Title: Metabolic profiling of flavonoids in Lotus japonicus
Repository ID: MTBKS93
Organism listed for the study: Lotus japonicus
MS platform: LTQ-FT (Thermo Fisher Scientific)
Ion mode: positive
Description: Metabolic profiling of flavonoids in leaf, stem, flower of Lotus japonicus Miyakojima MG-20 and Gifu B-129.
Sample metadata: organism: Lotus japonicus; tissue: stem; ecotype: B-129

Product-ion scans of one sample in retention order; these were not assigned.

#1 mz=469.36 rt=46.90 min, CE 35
strong (>30%): 235.18 309.20
medium (5-30%): 185.12 203.04 259.19 411.73 422.99 425.39 426.95 428.10 428.92 433.01 443.33 444.16 449.35 450.36 451.09 452.14

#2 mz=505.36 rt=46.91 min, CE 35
strong (>30%): 256.16 459.27 486.13 488.21
medium (5-30%): 215.18 257.22 271.28 384.73 391.83 418.92 437.91 445.29 460.24 461.34 469.04 473.01 487.02 495.28

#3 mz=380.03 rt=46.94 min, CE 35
strong (>30%): 310.03 310.97 311.95
medium (5-30%): 312.96

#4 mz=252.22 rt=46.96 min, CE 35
strong (>30%): 207.07
medium (5-30%): 208.13
weak (<5%): 173.01 175.09

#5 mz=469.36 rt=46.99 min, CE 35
strong (>30%): 235.31 309.21 380.20 451.17 452.16
medium (5-30%): 297.15 337.11 381.29 423.16 425.12 426.62 433.20 443.57 445.72 449.36 450.18 453.14 459.32

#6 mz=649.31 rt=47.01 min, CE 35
strong (>30%): 311.07 526.31 617.16 631.16
medium (5-30%): 293.30 460.43 471.41 472.46 473.30 492.28 494.16 525.52 599.31 601.93 616.16 618.10 629.64 630.24

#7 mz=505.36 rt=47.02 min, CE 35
strong (>30%): 271.32 423.97 459.13 469.25 486.21 487.08
medium (5-30%): 256.14 324.11 416.20 438.04 444.48 457.08 460.08 475.20 479.89 480.62 488.27 489.48

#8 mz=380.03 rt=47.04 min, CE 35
strong (>30%): 310.96 311.94
medium (5-30%): 309.94 313.04

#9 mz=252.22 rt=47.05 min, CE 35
strong (>30%): 207.06
medium (5-30%): 208.13
weak (<5%): 175.12

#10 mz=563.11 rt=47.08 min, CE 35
strong (>30%): 315.08
medium (5-30%): 316.07

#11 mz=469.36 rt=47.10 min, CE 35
strong (>30%): 235.17 450.09 451.24 452.19
medium (5-30%): 297.19 299.25 337.28 413.28 421.25 422.38 425.19 426.93 433.15 437.13 438.10 445.46 453.35 459.34

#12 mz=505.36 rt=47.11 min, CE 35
strong (>30%): 271.29 415.64 459.26 469.04 486.09 487.03 488.13 495.14
medium (5-30%): 437.92 445.13 446.08 458.52 468.21 470.41 473.26 474.16 479.13 489.46

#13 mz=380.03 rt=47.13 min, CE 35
strong (>30%): 310.94 311.94
medium (5-30%): 309.95 312.90

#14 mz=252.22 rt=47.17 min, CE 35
strong (>30%): 207.08
medium (5-30%): 208.17
weak (<5%): 173.15 175.05

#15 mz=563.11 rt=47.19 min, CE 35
strong (>30%): 315.09
medium (5-30%): 316.05

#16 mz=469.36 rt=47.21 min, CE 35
strong (>30%): 235.17 451.07
medium (5-30%): 323.11 336.84 422.24 423.11 424.25 425.22 426.80 427.61 431.16 432.47 436.72 444.92 446.07 450.06 452.04 459.83

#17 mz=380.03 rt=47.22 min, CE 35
strong (>30%): 311.00 311.99
medium (5-30%): 309.98 313.02

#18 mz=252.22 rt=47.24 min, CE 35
strong (>30%): 207.07
medium (5-30%): 208.19
weak (<5%): 173.00 174.07 175.12

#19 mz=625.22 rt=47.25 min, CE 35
strong (>30%): 353.14 395.08 413.12 431.15 449.08 511.04 570.90
medium (5-30%): 311.12 323.20 329.09 377.09 448.45 469.01 535.02 553.25 589.01 606.52 607.18

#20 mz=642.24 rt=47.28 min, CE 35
strong (>30%): 287.07 413.06 430.96 448.82 570.93 624.85
medium (5-30%): 311.00 329.03 353.04 395.06 468.96 493.15 504.85 510.96 553.00 588.89 606.88 624.15

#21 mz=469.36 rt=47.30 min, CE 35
strong (>30%): 235.18 451.13
medium (5-30%): 297.34 309.22 313.19 381.42 382.22 422.18 423.27 424.27 425.21 432.91 443.52 446.41 449.28 450.15 452.48 453.29

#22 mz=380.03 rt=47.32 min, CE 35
strong (>30%): 310.98 311.96
medium (5-30%): 310.02 312.96

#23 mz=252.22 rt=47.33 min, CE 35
strong (>30%): 207.09
medium (5-30%): 175.05 208.16
weak (<5%): 174.07

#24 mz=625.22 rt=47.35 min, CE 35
strong (>30%): 353.11 395.06 413.17 430.98 448.98 511.06 570.91 607.00
medium (5-30%): 311.07 323.11 328.99 377.00 425.20 451.06 469.06 535.19 553.25 589.10

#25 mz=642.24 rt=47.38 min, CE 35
strong (>30%): 287.12 412.99 430.97 448.92 570.90 624.90
medium (5-30%): 288.18 311.03 353.07 395.04 469.00 504.74 511.02 553.21 588.95 606.84 623.12 624.20

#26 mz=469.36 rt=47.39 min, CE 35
strong (>30%): 187.14 235.16 451.14 452.22
medium (5-30%): 297.23 309.12 354.42 422.20 423.08 425.12 443.31 445.26 446.35 449.39 450.08 453.26 454.20 458.87

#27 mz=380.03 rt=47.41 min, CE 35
strong (>30%): 311.00 311.97
medium (5-30%): 309.97 313.08

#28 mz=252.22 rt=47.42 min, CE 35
strong (>30%): 207.09
medium (5-30%): 208.16
weak (<5%): 174.17 175.09

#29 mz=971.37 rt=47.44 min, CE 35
strong (>30%): 631.28 693.19 705.20 723.21 905.18 922.94 927.27 935.29 940.62 952.05 953.14
medium (5-30%): 367.21 573.17 707.17 891.47 902.80 941.41 950.99

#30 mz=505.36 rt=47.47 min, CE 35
strong (>30%): 271.17 328.24 329.19 408.13 459.22 463.11 480.96 483.06 486.20 487.06 488.15
medium (5-30%): 327.35 381.29 424.10 461.15 489.23 490.21 490.92

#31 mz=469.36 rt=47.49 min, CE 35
strong (>30%): 187.09 235.26 451.10 452.12 458.61
medium (5-30%): 297.07 417.88 423.06 424.18 425.10 428.56 437.18 445.73 448.37 449.87 453.00 455.63 459.78

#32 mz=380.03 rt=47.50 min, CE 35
strong (>30%): 310.96 311.95
medium (5-30%): 309.92 312.97

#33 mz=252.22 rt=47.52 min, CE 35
strong (>30%): 207.06
medium (5-30%): 208.21
weak (<5%): 174.29 175.10

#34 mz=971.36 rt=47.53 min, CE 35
strong (>30%): 675.09 693.22 723.20 905.24 923.03 941.14 951.18 953.26
medium (5-30%): 407.34 419.24 561.12 591.22 601.06 657.16 685.07 704.95 707.27 952.29

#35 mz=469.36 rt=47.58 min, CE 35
strong (>30%): 235.30 451.05
medium (5-30%): 297.05 392.99 413.13 423.22 425.24 426.19 427.47 438.30 444.11 445.90 450.28 451.86 452.54 456.13 458.84 459.86

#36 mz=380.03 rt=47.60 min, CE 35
strong (>30%): 310.93 311.92
medium (5-30%): 309.94 312.90

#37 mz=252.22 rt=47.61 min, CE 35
strong (>30%): 207.04
medium (5-30%): 208.17
weak (<5%): 172.98 174.39 175.16

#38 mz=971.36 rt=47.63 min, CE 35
strong (>30%): 693.19 793.35 934.59 951.18 952.13 953.07
medium (5-30%): 705.33 723.06 749.43 776.21 777.13 794.38 925.25 927.37 928.36 939.60 941.06 954.19

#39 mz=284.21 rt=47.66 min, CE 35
strong (>30%): 239.12
medium (5-30%): 240.22
weak (<5%): 133.07 177.11

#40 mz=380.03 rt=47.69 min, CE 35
strong (>30%): 310.96 311.96
medium (5-30%): 309.94 313.05

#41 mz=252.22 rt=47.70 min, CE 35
strong (>30%): 207.03
medium (5-30%): 208.05
weak (<5%): 174.95

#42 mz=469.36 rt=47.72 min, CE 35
strong (>30%): 235.25 451.11
medium (5-30%): 297.23 406.31 421.93 423.13 425.15 426.63 434.07 437.17 445.41 446.24 450.13 452.06 453.10 453.88 459.42 460.42

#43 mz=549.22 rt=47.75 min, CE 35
strong (>30%): 301.12
medium (5-30%): 302.12 462.95
weak (<5%): 339.14 368.90 463.99 530.10 531.07

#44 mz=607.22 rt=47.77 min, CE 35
strong (>30%): 410.09 411.05 577.21
medium (5-30%): 368.31 377.20 380.18 392.19 393.27 395.22 397.29 448.34 529.04 559.11 560.06 575.38 578.15 589.09 590.15

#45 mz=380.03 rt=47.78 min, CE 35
strong (>30%): 311.00 311.96
medium (5-30%): 309.96 313.03

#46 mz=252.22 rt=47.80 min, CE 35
strong (>30%): 207.08
medium (5-30%): 208.11
weak (<5%): 175.05

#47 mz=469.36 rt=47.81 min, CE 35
strong (>30%): 235.16 451.25 459.99
medium (5-30%): 307.15 345.03 380.02 425.18 427.33 437.35 439.29 443.50 445.33 450.16 452.22 453.06 454.02 455.08 459.14

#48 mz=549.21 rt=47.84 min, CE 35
strong (>30%): 301.12
medium (5-30%): 285.17 302.20 307.11 339.12 368.73 462.95 503.28 530.05 531.11
weak (<5%): 464.04 499.61 501.03 504.23 513.16 519.26 523.23 532.27

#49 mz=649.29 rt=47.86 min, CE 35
strong (>30%): 631.06
medium (5-30%): 599.10
weak (<5%): 617.20

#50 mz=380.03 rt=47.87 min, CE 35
strong (>30%): 310.97 311.96
medium (5-30%): 309.97 313.09

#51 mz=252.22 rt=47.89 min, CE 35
strong (>30%): 207.04
medium (5-30%): 208.23
weak (<5%): 174.35 175.17

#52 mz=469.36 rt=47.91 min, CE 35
strong (>30%): 235.17 306.26 443.18 451.11 459.26
medium (5-30%): 304.21 305.17 307.12 345.46 421.92 423.22 425.15 427.04 444.02 449.96 452.10 453.53 460.31

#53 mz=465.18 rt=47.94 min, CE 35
strong (>30%): 303.09
weak (<5%): 153.11 304.15 429.09

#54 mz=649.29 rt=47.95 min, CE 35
strong (>30%): 631.07
medium (5-30%): 599.08
weak (<5%): 632.02

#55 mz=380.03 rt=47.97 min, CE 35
strong (>30%): 311.01 311.98
medium (5-30%): 310.00 313.01

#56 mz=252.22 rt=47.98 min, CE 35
strong (>30%): 207.06
medium (5-30%): 208.08
weak (<5%): 175.05

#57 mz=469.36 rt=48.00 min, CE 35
strong (>30%): 235.22 304.25 309.20 449.92 451.03
medium (5-30%): 297.07 306.14 412.53 421.65 425.25 427.61 443.34 445.91 451.79 452.62 459.10 459.84 461.01

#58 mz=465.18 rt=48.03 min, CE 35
strong (>30%): 303.08
weak (<5%): 153.06 304.12 429.09

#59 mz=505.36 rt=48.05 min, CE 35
strong (>30%): 271.30 415.96 459.26 480.87 486.39 487.31
medium (5-30%): 323.66 416.89 440.91 460.22 461.18 462.26 468.37 469.39 473.22 474.31 490.78 494.95

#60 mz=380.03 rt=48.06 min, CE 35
strong (>30%): 310.96 311.91
medium (5-30%): 310.02 312.95

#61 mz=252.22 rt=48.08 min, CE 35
strong (>30%): 207.05
medium (5-30%): 208.11
weak (<5%): 175.05

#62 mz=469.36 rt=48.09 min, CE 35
strong (>30%): 235.30 309.17 451.12 452.15
medium (5-30%): 259.22 297.21 332.87 379.76 425.01 426.35 427.84 432.66 437.17 444.38 445.20 450.09 454.10 458.80

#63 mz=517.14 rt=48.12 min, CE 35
strong (>30%): 269.09
medium (5-30%): 270.11

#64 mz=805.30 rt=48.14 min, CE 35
strong (>30%): 311.10 323.22 365.17 527.18 539.11 583.19 756.96 774.97 785.28 787.17
medium (5-30%): 353.25 367.01 419.23 443.20 447.24 465.09 541.31 569.15

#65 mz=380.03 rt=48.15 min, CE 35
strong (>30%): 311.02 311.98
medium (5-30%): 310.00 313.03

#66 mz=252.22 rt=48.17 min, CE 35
strong (>30%): 207.09
medium (5-30%): 208.15
weak (<5%): 175.05

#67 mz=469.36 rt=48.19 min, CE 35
strong (>30%): 235.17 309.24 450.07 451.22 452.14 454.23
medium (5-30%): 233.22 379.05 408.86 413.13 423.20 427.19 429.15 432.21 433.16 437.00 446.07 458.99

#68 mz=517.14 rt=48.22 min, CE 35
strong (>30%): 269.12
medium (5-30%): 270.07

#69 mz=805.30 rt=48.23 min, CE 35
strong (>30%): 311.22 323.18 365.14 389.22 447.14 509.17 527.09 539.16 557.00 583.13 601.03 739.08 757.19 775.21
medium (5-30%): 335.26 353.08 401.12 565.18

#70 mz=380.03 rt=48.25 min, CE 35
strong (>30%): 310.96 311.92
medium (5-30%): 309.93 312.94

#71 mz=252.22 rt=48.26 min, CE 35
strong (>30%): 207.03
medium (5-30%): 208.01
weak (<5%): 174.00 175.14

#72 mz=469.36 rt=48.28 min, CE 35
strong (>30%): 235.34 450.19 451.18
medium (5-30%): 274.25 291.27 292.15 307.00 308.99 315.28 380.43 423.17 424.16 425.29 432.29 445.17 452.29 453.47 459.62

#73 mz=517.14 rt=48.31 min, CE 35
strong (>30%): 269.16
medium (5-30%): 270.20

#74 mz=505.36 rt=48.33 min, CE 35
strong (>30%): 257.06 271.22 459.15 487.05
medium (5-30%): 328.84 384.92 394.88 416.84 417.80 460.17 468.87 473.22 474.01 475.25 480.56 485.61 487.90 494.77
